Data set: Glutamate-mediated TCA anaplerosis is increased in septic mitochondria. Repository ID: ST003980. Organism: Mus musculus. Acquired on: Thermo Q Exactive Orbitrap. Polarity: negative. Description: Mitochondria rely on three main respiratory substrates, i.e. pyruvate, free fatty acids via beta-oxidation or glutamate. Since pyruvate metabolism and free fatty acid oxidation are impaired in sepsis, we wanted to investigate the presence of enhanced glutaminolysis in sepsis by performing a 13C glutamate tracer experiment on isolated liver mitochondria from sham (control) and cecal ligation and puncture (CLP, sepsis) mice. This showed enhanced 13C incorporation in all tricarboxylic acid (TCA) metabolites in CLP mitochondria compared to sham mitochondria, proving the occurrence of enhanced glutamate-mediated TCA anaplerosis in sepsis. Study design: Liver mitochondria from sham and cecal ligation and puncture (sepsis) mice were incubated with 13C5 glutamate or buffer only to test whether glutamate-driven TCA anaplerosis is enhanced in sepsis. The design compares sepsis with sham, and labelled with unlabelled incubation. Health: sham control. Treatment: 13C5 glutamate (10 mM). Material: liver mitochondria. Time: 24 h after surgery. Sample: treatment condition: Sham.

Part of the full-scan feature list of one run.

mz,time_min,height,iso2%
529.227,1.73,4.9e5,-
208.060,1.74,1.0e6,-
71.014,1.74,4.0e5,-
683.282,1.74,3.7e5,-
159.030,1.74,3.6e5,-
71.013,1.74,2.6e5,-
550.225,1.74,2.6e5,-
208.075,1.74,2.4e5,-
89.025,1.75,1.1e6,-
159.103,1.75,1.1e6,-
134.048,1.75,5.5e5,-
94.030,1.75,5.3e5,-
85.030,1.75,2.6e5,-
135.045,1.75,2.0e5,-
342.102,1.76,3.0e5,-
683.274,1.76,2.2e5,-
765.227,1.77,9.0e5,-
212.076,1.78,4.3e6,-
79.957,1.78,8.6e5,-
99.147,1.78,7.8e5,-
550.201,1.78,5.0e5,-
401.151,1.78,2.4e5,-
179.057,1.79,1.0e6,-
75.009,1.79,8.9e5,-
522.185,1.80,3.8e5,-
766.230,1.80,2.5e5,-
179.015,1.81,8.8e5,-
148.041,1.81,6.1e5,-
178.958,1.81,4.1e5,-
490.162,1.82,9.7e5,-
423.113,1.82,4.7e5,-
400.094,1.83,6.3e5,-
914.274,1.83,2.7e5,-
208.074,1.83,2.7e5,-
443.101,1.83,2.2e5,-
121.030,1.84,7.2e5,-
179.057,1.84,5.7e5,-
85.030,1.84,2.2e5,-
79.957,1.85,1.3e6,-
209.065,1.85,1.0e6,-
102.976,1.85,5.1e5,-
425.087,1.85,2.9e5,-
89.025,1.86,6.5e5,-
221.025,1.87,2.7e6,-
181.010,1.87,2.7e6,1
417.139,1.87,9.0e5,11
330.062,1.87,2.1e5,-
223.021,1.88,8.8e5,-
140.995,1.88,4.7e5,-
263.036,1.88,4.5e5,-
116.072,1.88,3.5e5,-
158.952,1.88,2.1e5,-
178.958,1.89,1.6e6,-
632.186,1.89,3.3e5,-
208.061,1.90,6.9e5,-
781.234,1.90,2.4e5,-
166.995,1.91,3.7e5,-
161.046,1.92,5.7e5,-
183.006,1.93,5.5e5,-
221.025,1.94,2.7e6,-
94.030,1.94,7.3e5,-
244.131,1.95,4.6e5,-
267.147,1.95,3.1e5,-
162.020,1.96,3.2e5,-
208.061,1.99,7.0e5,-
119.035,1.99,2.0e5,-
102.976,2.00,1.7e6,-
291.990,2.00,2.0e5,-
164.999,2.01,3.0e5,-
258.988,2.01,2.1e5,-
207.010,2.07,5.0e5,-
203.105,2.07,3.7e5,-
179.015,2.13,2.6e6,1
156.103,2.13,9.2e5,-
148.044,2.13,5.9e5,-
142.991,2.13,5.1e5,-
208.060,2.13,5.1e5,-
139.000,2.13,3.8e5,-
249.979,2.13,3.4e5,-
192.974,2.13,3.0e5,-
232.976,2.13,2.6e5,-
256.992,2.13,2.5e5,-
222.029,2.13,2.0e5,-
114.056,2.14,6.3e5,-
208.061,2.17,3.7e5,-
208.072,2.18,3.0e5,-
683.226,2.24,4.8e6,8
483.135,2.24,8.7e5,-
765.227,2.24,2.6e5,-
208.061,2.32,3.6e5,-
221.026,2.33,1.6e6,-
141.017,2.39,3.0e6,-
173.094,2.39,4.9e5,-
258.147,2.39,3.5e5,-
251.105,2.43,2.1e5,-
141.017,2.46,2.8e6,-
472.206,2.49,4.0e5,-
89.025,2.51,5.8e5,-
144.067,2.51,2.2e5,-
141.017,2.54,3.0e6,-
141.017,2.59,2.6e6,-
180.067,2.71,1.5e6,-
141.017,2.72,2.9e6,-
179.015,2.74,8.1e5,-
452.136,2.78,9.1e5,-
141.017,2.79,3.4e6,-
243.063,2.80,4.5e5,-
341.110,2.81,2.9e6,-
187.109,2.81,1.6e6,-
159.103,2.81,1.2e6,-
212.091,2.81,8.9e5,-
121.030,2.81,8.6e5,-
127.015,2.81,8.0e5,-
361.143,2.86,2.2e5,-
173.094,2.90,3.3e5,-
217.120,2.91,1.5e6,-
151.027,2.95,2.6e5,-
141.017,2.98,3.4e6,-
244.131,3.00,6.7e5,-
203.105,3.06,2.3e5,-
208.071,3.09,2.6e5,-
219.082,3.23,2.9e5,-
99.009,3.45,2.8e5,-
214.182,3.45,2.3e5,-
141.017,3.46,4.3e6,-
75.009,3.46,8.9e5,-
290.069,3.47,1.2e6,-
136.041,3.48,3.9e5,-
217.004,3.49,1.2e6,-
127.015,3.49,9.5e5,-
127.002,3.49,7.9e5,-
122.025,3.49,7.6e5,-
134.048,3.49,6.1e5,-
201.026,3.49,4.3e5,-
235.077,3.49,2.4e5,-
141.017,3.51,4.8e6,-
99.009,3.55,2.5e5,-
174.114,3.56,2.2e5,-
116.929,3.56,2.1e5,-
156.103,3.57,9.8e5,-
148.041,3.57,8.9e5,-
140.108,3.57,7.5e5,-
156.013,3.57,7.1e5,-
244.131,3.57,6.4e5,-
276.053,3.60,5.1e5,-
372.072,3.60,2.0e5,-
79.957,3.62,2.4e6,-
453.204,3.62,2.3e5,-
79.957,3.62,3.5e6,-
209.063,3.62,2.4e6,-
121.030,3.62,6.3e5,-
122.025,3.62,5.5e5,-
418.136,3.62,2.0e5,-
102.976,3.63,1.9e6,-
105.038,3.63,4.5e5,-
208.059,3.65,1.2e6,-
208.060,3.66,3.2e6,-
114.056,3.66,5.2e5,-
93.973,3.66,2.8e5,-
146.025,3.67,3.9e5,-
207.987,3.69,2.2e5,-
93.973,3.71,3.6e5,-
208.060,3.73,3.8e6,-
148.041,3.73,7.6e5,-
140.108,3.73,6.5e5,-
208.056,3.73,6.3e5,-
417.127,3.73,2.8e5,-
292.043,3.74,3.8e5,-
81.953,3.74,2.7e5,-
208.038,3.77,2.8e5,-
211.065,3.78,2.4e6,-
159.103,3.78,6.7e5,-
441.117,3.78,4.8e5,-
210.063,3.78,4.1e5,-
208.087,3.78,3.4e5,-
330.062,3.78,2.0e5,-
328.066,3.80,2.2e5,-
207.659,3.80,2.0e5,-
156.013,3.81,7.2e5,-
93.973,3.82,4.6e5,-
417.133,3.82,3.3e5,-
114.056,3.84,6.0e5,-
222.045,3.84,5.0e5,-
208.051,3.84,4.9e5,-
134.048,3.84,4.2e5,-
417.127,3.84,3.0e5,-
206.050,3.84,5.8e5,-
208.051,3.84,3.9e5,-
208.020,3.85,2.1e5,-
156.013,3.87,7.0e5,-
420.138,3.88,5.9e5,-
207.986,3.88,5.3e5,-
208.096,3.89,5.2e5,-
208.035,3.89,4.1e5,-
156.103,3.90,8.9e5,-
208.047,3.90,3.3e5,-
207.659,3.90,2.2e5,-
238.040,3.90,2.2e5,-
208.078,3.91,9.9e5,-
208.943,3.91,2.2e5,-
208.474,3.91,2.1e5,-
208.079,3.92,6.5e5,-
208.082,3.92,5.0e5,-
455.095,3.92,2.2e5,-
208.048,3.93,3.0e5,-
93.973,3.94,6.9e5,-
417.123,3.94,3.3e5,-
546.291,3.95,2.4e6,9
206.050,3.95,7.2e5,-
440.124,3.95,7.1e5,-
81.953,3.95,3.9e5,-
80.965,3.95,2.4e5,-
207.194,3.95,2.2e5,-
208.943,3.97,2.1e5,-
419.134,3.98,3.9e6,-
419.143,3.98,7.6e5,-
206.050,3.98,6.8e5,-
211.073,3.98,5.6e5,-
222.045,4.00,5.8e5,-
217.003,4.01,3.4e5,-
417.124,4.01,2.8e5,-
101.025,4.02,6.2e5,-
307.991,4.02,4.3e5,-
208.076,4.03,1.1e6,-
140.108,4.03,7.7e5,-
208.083,4.03,5.7e5,-
208.085,4.03,4.8e5,-
207.659,4.03,2.4e5,-
208.110,4.03,2.2e5,-
208.474,4.03,2.0e5,-
159.103,4.04,6.9e5,-
121.030,4.04,6.1e5,-
103.040,4.04,6.1e5,-
122.025,4.04,5.9e5,-
208.054,4.04,5.6e5,-
89.025,4.04,5.1e5,-
207.986,4.04,4.8e5,-
81.953,4.04,2.8e5,-
127.015,4.05,6.0e5,-
208.073,4.05,3.5e6,-
209.074,4.05,6.1e5,-
417.127,4.05,3.2e5,-
207.195,4.05,2.0e5,-
156.103,4.06,1.0e6,-
156.013,4.06,7.0e5,-
81.953,4.06,3.2e5,-
148.041,4.07,8.3e5,-
87.045,4.08,1.0e6,-
140.108,4.08,8.1e5,-
121.030,4.09,7.3e5,-
105.038,4.09,5.3e5,-
79.956,4.10,9.1e5,-
114.056,4.10,6.2e5,-
94.030,4.10,5.2e5,-
366.055,4.10,2.0e5,-
439.121,4.11,4.4e6,-
102.976,4.11,1.6e6,-
209.066,4.13,2.2e6,-
79.958,4.14,5.7e5,-
208.036,4.14,3.0e5,-
102.976,4.16,1.1e6,-
101.025,4.16,5.7e5,-
151.063,4.16,4.1e5,-
290.069,4.17,2.8e6,-
618.348,4.18,2.8e5,-
670.174,4.19,3.7e5,-
103.040,4.20,5.8e5,-
426.193,4.21,4.2e5,-
467.220,4.21,3.3e5,-
290.069,4.23,3.3e6,1
276.053,4.24,7.6e5,5
360.136,4.24,2.3e5,-
141.017,4.25,3.7e6,-
372.072,4.25,3.7e5,-
267.075,4.25,3.6e5,-
266.025,4.25,2.1e5,-
151.063,4.26,2.8e6,-
133.052,4.28,7.5e5,-
141.017,4.29,4.3e6,-
217.120,4.29,1.7e6,-
75.009,4.31,9.2e5,-
89.025,4.31,6.0e5,-
217.004,4.32,1.1e6,-
127.002,4.32,9.5e5,-
134.048,4.32,6.2e5,-
187.109,4.32,5.0e5,-
161.046,4.32,3.8e5,-
201.026,4.32,3.6e5,-
201.125,4.32,3.5e5,-
223.021,4.32,3.3e5,-
221.068,4.32,2.2e5,-
142.021,4.32,2.1e5,-
180.088,4.32,1.9e5,-
258.147,4.33,1.3e6,-
401.132,4.33,5.6e5,-
99.009,4.34,2.9e5,-
404.100,4.34,2.0e5,-
87.009,4.35,3.4e5,-
382.118,4.37,6.0e5,-
267.100,4.37,5.1e5,-
122.025,4.39,8.8e5,-
121.030,4.39,8.7e5,-
99.009,4.39,2.7e5,-
133.052,4.42,3.3e6,-
341.110,4.44,1.6e6,-
159.103,4.44,9.9e5,-
127.015,4.44,8.9e5,-
116.929,4.45,2.8e5,-
218.141,4.46,2.4e5,-
255.049,4.47,5.2e5,-
133.052,4.49,3.9e6,-
133.053,4.52,4.4e6,-
233.067,4.65,7.5e5,-
106.070,4.67,2.8e6,-
156.103,4.67,1.3e6,-
148.041,4.67,9.9e5,-
156.013,4.67,8.6e5,-
106.070,4.74,3.2e6,-
493.181,4.78,5.4e5,-
151.060,4.78,3.4e5,-
369.080,4.81,4.7e5,-
521.151,4.84,2.9e5,-
106.070,4.90,3.8e6,-
141.017,4.90,2.6e6,-
208.066,4.91,4.6e6,-
499.168,4.93,2.9e5,-
156.103,4.94,1.3e6,-
114.056,4.94,7.8e5,-
94.030,4.94,7.6e5,-
308.126,4.94,3.2e5,-
249.092,4.95,8.9e5,-
219.082,5.01,5.0e5,-
262.088,5.01,2.9e5,-
114.056,5.04,7.8e5,-
267.100,5.04,3.3e5,-
237.089,5.07,3.1e5,-
151.066,5.11,4.6e5,-
281.115,5.13,8.1e5,-
251.105,5.14,4.3e5,-
106.070,5.16,4.5e6,-
208.066,5.16,3.4e6,-
405.189,5.19,2.4e5,-
249.032,5.21,2.4e5,-
258.147,5.23,1.0e6,-
102.976,5.25,4.1e5,-
214.182,5.25,2.9e5,-
143.119,5.25,2.2e5,-
187.109,5.26,3.4e6,-
141.017,5.26,2.4e6,-
156.103,5.26,1.4e6,-
87.045,5.26,1.2e6,-
164.072,5.26,1.1e6,-
146.025,5.26,5.2e5,-
214.072,5.26,4.2e5,-
114.056,5.35,7.0e5,-
258.147,5.36,1.4e6,-
187.109,5.37,2.5e6,-
157.135,5.37,2.0e5,-
217.120,5.38,2.2e6,-
258.147,5.38,1.6e6,-
140.109,5.38,1.4e6,-
136.041,5.38,4.3e5,-
181.010,5.38,2.7e5,-
75.009,5.39,9.0e5,-
103.040,5.39,7.5e5,-
101.025,5.39,7.3e5,-
105.038,5.39,6.7e5,-
122.025,5.43,6.5e5,-
140.109,5.45,1.4e6,-
153.067,5.46,1.0e6,-
103.040,5.49,7.1e5,-
208.066,5.51,2.4e6,-
156.103,5.53,1.2e6,-
121.030,5.54,6.0e5,-
164.072,5.55,1.8e6,-
140.109,5.55,1.3e6,-
122.025,5.55,1.1e6,-
94.030,5.55,9.7e5,-
132.049,5.55,8.3e5,-
101.025,5.55,7.1e5,-
150.057,5.55,2.2e5,-
163.004,5.55,2.1e5,-
89.025,5.56,6.0e5,-
152.060,5.56,4.3e5,-
208.085,5.57,9.4e5,-
208.066,5.60,1.7e6,-
101.025,5.60,6.0e5,-
164.072,5.61,4.6e6,-
147.046,5.61,2.7e5,-
208.085,5.64,1.5e6,-
203.068,5.64,1.5e6,2
156.103,5.64,1.2e6,-
341.089,5.67,2.3e5,-
119.035,5.69,2.2e5,-
87.045,5.71,1.1e6,-
208.066,5.72,3.2e6,-
173.045,5.72,3.0e6,-
244.131,5.72,1.9e6,-
141.017,5.72,1.8e6,-
140.108,5.72,1.6e6,-
